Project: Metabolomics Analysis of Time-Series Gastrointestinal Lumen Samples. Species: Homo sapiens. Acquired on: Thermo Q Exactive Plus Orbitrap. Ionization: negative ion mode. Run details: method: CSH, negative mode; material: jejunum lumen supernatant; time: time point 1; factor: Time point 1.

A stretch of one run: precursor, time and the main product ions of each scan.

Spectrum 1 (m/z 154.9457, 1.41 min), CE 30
strong (>30%): 154.9457
weak (<5%): 72.9914

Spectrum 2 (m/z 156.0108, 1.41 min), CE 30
strong (>30%): 156.0108 92.0489
weak (<5%): 79.9794 78.9716

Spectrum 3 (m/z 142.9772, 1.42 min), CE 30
strong (>30%): 142.9783 120.8664

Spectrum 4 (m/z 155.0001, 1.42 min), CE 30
strong (>30%): 72.9912

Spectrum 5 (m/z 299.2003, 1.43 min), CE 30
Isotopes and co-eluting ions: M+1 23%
strong (>30%): 299.2003
weak (<5%): 217.0390 217.0017 175.0282 174.9911

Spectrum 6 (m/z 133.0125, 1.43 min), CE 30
strong (>30%): 133.0129 115.0019 71.0121
medium (5-30%): 72.9916

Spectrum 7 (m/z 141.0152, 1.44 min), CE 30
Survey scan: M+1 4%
strong (>30%): 141.0185 137.4744 122.3964 107.7950 90.4053 82.9184 72.6119

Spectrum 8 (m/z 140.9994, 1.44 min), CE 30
strong (>30%): 137.6215

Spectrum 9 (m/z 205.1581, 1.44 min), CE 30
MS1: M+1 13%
strong (>30%): 205.1583
weak (<5%): 203.2256 179.1165 160.9320 94.9649

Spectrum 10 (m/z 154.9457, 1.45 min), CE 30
strong (>30%): 154.9457
weak (<5%): 72.9914

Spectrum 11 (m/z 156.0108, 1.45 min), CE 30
strong (>30%): 156.0108 92.0489
weak (<5%): 78.9716

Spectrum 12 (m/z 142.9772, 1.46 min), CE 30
strong (>30%): 142.9774
medium (5-30%): 111.9723 107.9358

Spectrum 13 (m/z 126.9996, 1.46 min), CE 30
strong (>30%): 91.4862 80.1278

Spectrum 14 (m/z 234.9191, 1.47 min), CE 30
strong (>30%): 234.9196 216.9088
medium (5-30%): 214.9134 174.9519
weak (<5%): 227.7769 202.8287 156.9416 78.0426

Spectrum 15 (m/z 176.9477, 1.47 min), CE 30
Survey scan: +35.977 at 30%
strong (>30%): 156.9414
medium (5-30%): 176.9479 158.9371 94.9789

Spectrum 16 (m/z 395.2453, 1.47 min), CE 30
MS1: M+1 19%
strong (>30%): 395.2455
medium (5-30%): 96.9586
weak (<5%): 355.7962 237.9568 233.0760 228.9630 227.2384 215.9345 203.2175

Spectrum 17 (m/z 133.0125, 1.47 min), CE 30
strong (>30%): 115.0020 71.0121
medium (5-30%): 133.0129 118.1206 77.9194 72.9914

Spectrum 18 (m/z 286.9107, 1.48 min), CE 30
strong (>30%): 232.9233
medium (5-30%): 214.9123

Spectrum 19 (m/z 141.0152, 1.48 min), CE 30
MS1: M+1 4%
strong (>30%): 141.0190 108.9231

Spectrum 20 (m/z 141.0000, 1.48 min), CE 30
strong (>30%): 132.8667 101.1435

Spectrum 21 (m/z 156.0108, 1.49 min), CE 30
strong (>30%): 156.0107 92.0489
weak (<5%): 79.9794 78.9718

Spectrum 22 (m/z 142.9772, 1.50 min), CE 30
strong (>30%): 142.9770 89.3766

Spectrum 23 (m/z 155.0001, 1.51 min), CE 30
strong (>30%): 73.0279 72.9914

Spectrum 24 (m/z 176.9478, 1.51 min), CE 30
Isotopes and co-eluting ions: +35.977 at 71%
strong (>30%): 156.9414
medium (5-30%): 176.9479 158.9379 94.9789

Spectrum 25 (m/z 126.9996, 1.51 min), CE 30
strong (>30%): 95.7772 93.5938

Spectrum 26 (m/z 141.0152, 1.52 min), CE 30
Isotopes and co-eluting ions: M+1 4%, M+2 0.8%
strong (>30%): 141.0181 111.9016 110.0059 79.0477

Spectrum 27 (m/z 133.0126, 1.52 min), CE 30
strong (>30%): 115.0019 71.0123
medium (5-30%): 133.0125 72.9914
weak (<5%): 81.9888

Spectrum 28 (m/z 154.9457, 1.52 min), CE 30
strong (>30%): 154.9456
weak (<5%): 72.9914

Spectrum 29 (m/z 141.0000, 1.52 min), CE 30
strong (>30%): 137.2551 126.2720 119.9292 104.3994 103.4202 84.2574

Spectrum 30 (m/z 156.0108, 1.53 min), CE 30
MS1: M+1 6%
strong (>30%): 156.0108 92.0488
weak (<5%): 79.9794 78.9718

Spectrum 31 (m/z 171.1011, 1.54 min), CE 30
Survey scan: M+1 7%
strong (>30%): 171.1010
medium (5-30%): 127.0746
weak (<5%): 135.8835 127.1109 92.0626 88.0089

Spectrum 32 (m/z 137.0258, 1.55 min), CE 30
strong (>30%): 94.9789
medium (5-30%): 110.2492

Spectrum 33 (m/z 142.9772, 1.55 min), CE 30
strong (>30%): 142.9770 88.3826

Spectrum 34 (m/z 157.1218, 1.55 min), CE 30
strong (>30%): 157.1216 113.9243
medium (5-30%): 98.9702 98.9376 96.9745 93.0522
weak (<5%): 75.0071

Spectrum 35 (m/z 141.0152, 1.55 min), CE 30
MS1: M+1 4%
strong (>30%): 141.0190 93.4733

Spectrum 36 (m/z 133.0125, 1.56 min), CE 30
strong (>30%): 133.0126 115.0018 71.0121
medium (5-30%): 89.0228 78.9448

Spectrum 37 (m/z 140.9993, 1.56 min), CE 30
strong (>30%): 98.5291 94.2408 72.2397 70.1576

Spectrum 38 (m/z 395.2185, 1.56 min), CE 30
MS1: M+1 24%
strong (>30%): 313.2161
medium (5-30%): 395.2180

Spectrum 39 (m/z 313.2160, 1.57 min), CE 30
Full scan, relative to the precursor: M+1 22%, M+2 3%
strong (>30%): 313.2158
weak (<5%): 78.3018

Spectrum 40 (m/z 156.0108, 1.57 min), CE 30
strong (>30%): 156.0107 92.0489
weak (<5%): 79.9794

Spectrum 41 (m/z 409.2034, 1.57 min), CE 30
strong (>30%): 391.2330 313.2157
weak (<5%): 390.8581 245.3103 119.1166

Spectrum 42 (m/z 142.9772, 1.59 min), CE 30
strong (>30%): 142.9778
medium (5-30%): 127.9211

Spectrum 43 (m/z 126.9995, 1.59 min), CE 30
strong (>30%): 108.9322 71.6107

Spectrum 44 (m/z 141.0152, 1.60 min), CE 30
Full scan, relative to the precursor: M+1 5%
strong (>30%): 105.8112 102.8017 98.5146 82.4361

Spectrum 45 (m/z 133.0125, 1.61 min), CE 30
strong (>30%): 115.0020 71.0122
medium (5-30%): 133.0128 72.9914

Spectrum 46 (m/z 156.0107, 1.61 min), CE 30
strong (>30%): 156.0108 92.0489
weak (<5%): 79.9795 78.9718

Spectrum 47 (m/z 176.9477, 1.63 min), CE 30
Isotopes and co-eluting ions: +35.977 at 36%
strong (>30%): 156.9414
medium (5-30%): 176.9477 158.9365 94.9789

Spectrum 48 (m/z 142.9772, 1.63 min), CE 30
strong (>30%): 142.9770 92.4217 90.6061

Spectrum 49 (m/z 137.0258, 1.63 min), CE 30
strong (>30%): 94.9790
medium (5-30%): 117.7006 115.8548 105.2785 70.3335

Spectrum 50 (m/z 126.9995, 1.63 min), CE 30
strong (>30%): 122.2908 86.3305 78.1881

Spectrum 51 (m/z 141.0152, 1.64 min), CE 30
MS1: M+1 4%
strong (>30%): 141.0188 119.8178 78.2228 74.0231

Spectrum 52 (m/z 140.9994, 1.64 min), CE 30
strong (>30%): 82.8286

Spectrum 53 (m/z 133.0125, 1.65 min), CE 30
strong (>30%): 115.0020 71.0121
medium (5-30%): 133.0121 72.9910

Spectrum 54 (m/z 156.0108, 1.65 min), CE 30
strong (>30%): 156.0108 92.0489
weak (<5%): 79.9794 78.9715

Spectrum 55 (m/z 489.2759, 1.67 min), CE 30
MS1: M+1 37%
strong (>30%): 283.1092
medium (5-30%): 489.2749

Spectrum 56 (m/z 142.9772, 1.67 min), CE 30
strong (>30%): 142.9773 137.0254

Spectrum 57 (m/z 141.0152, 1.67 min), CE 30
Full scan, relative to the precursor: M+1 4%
strong (>30%): 141.0186 131.1649 111.6046 110.4909 98.9529 88.3258

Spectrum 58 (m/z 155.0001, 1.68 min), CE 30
strong (>30%): 98.0425 72.9914

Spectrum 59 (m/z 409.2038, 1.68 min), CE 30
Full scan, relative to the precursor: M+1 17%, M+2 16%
strong (>30%): 391.2326 313.2158
medium (5-30%): 313.2522 199.0219
weak (<5%): 342.2897 249.2453 75.9445

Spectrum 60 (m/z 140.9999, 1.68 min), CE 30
strong (>30%): 107.2599 98.9543 84.3997

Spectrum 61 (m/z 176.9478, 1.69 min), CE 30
strong (>30%): 156.9413
medium (5-30%): 176.9480 158.9368 94.9789

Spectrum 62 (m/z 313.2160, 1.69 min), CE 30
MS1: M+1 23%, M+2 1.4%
strong (>30%): 313.2158
weak (<5%): 78.3019

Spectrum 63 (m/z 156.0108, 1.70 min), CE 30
strong (>30%): 156.0108 92.0489
weak (<5%): 79.9795 78.9717

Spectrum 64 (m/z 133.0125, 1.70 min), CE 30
strong (>30%): 133.0127 115.0019 71.0123
medium (5-30%): 72.9916

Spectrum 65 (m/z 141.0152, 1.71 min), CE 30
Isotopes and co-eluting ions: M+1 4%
strong (>30%): 141.0187 79.7959

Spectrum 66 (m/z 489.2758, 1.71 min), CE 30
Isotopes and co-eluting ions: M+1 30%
strong (>30%): 283.1092
medium (5-30%): 489.2761

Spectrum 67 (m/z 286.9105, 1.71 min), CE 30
strong (>30%): 232.9234
medium (5-30%): 214.9133 204.9701

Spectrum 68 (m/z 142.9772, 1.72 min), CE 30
strong (>30%): 142.9771
medium (5-30%): 124.1926 116.0864 73.8660 70.2814

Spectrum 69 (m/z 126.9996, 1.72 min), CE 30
strong (>30%): 122.6919 116.9857 116.3152 94.4217

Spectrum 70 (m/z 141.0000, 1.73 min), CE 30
strong (>30%): 114.0088

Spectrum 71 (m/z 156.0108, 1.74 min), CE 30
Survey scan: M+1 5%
strong (>30%): 156.0108 92.0489
weak (<5%): 78.9717

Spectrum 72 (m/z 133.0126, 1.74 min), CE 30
strong (>30%): 115.0021 71.0121
medium (5-30%): 133.0126 80.9471 72.9915

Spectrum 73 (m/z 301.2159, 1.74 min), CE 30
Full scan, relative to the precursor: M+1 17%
strong (>30%): 301.2160
weak (<5%): 283.2056 272.9958 254.9043 232.9238 162.8318 137.8893 117.1261

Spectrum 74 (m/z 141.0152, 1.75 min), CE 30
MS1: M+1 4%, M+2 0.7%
strong (>30%): 111.3484 82.0232 70.6564

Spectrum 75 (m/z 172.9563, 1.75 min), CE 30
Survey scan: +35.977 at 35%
strong (>30%): 154.9457
medium (5-30%): 172.9563

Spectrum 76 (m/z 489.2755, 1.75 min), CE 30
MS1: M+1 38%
strong (>30%): 283.1093
weak (<5%): 489.2763 283.1445

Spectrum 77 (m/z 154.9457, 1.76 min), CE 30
strong (>30%): 154.9457
weak (<5%): 103.8550 72.9913

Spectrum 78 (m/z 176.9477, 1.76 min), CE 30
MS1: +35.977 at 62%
strong (>30%): 156.9413
medium (5-30%): 176.9473 158.9365 94.9789

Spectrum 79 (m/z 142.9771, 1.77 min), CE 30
strong (>30%): 142.9774 140.2428 88.7978 87.2584 74.3172

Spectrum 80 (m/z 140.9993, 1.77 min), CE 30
strong (>30%): 135.1925 101.1559 78.0265

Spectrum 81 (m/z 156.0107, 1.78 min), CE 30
strong (>30%): 156.0108 92.0489
weak (<5%): 79.9793 78.9715

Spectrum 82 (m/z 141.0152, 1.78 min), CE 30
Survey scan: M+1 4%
strong (>30%): 116.2832 112.4103 106.1507 79.5088

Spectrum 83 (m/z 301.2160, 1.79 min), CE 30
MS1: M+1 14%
strong (>30%): 301.2157
medium (5-30%): 232.9232
weak (<5%): 273.3193 254.9036 249.9909 244.8511 202.1065

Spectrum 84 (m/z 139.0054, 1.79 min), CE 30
strong (>30%): 96.9584
medium (5-30%): 139.0054
weak (<5%): 125.9892 119.5654 85.4253

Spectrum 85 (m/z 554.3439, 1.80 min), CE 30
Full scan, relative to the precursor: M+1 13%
strong (>30%): 494.3214 269.2473
medium (5-30%): 541.5232 504.0915 207.0217 203.2359

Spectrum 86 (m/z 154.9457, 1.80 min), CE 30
strong (>30%): 154.9456
weak (<5%): 123.1031 72.9914

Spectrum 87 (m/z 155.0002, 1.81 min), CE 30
strong (>30%): 125.1625 84.8761 72.9915

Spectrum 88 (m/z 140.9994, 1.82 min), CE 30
strong (>30%): 138.0699 133.7711 82.2729

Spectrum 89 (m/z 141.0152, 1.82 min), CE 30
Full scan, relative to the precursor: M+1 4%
strong (>30%): 137.7479 135.2927 134.7873 120.9975 107.1192

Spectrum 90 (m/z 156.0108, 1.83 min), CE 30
strong (>30%): 156.0108 92.0489
weak (<5%): 79.9794 78.9718

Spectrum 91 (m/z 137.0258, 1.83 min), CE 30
strong (>30%): 94.9789
medium (5-30%): 111.1316 76.9682 73.9682
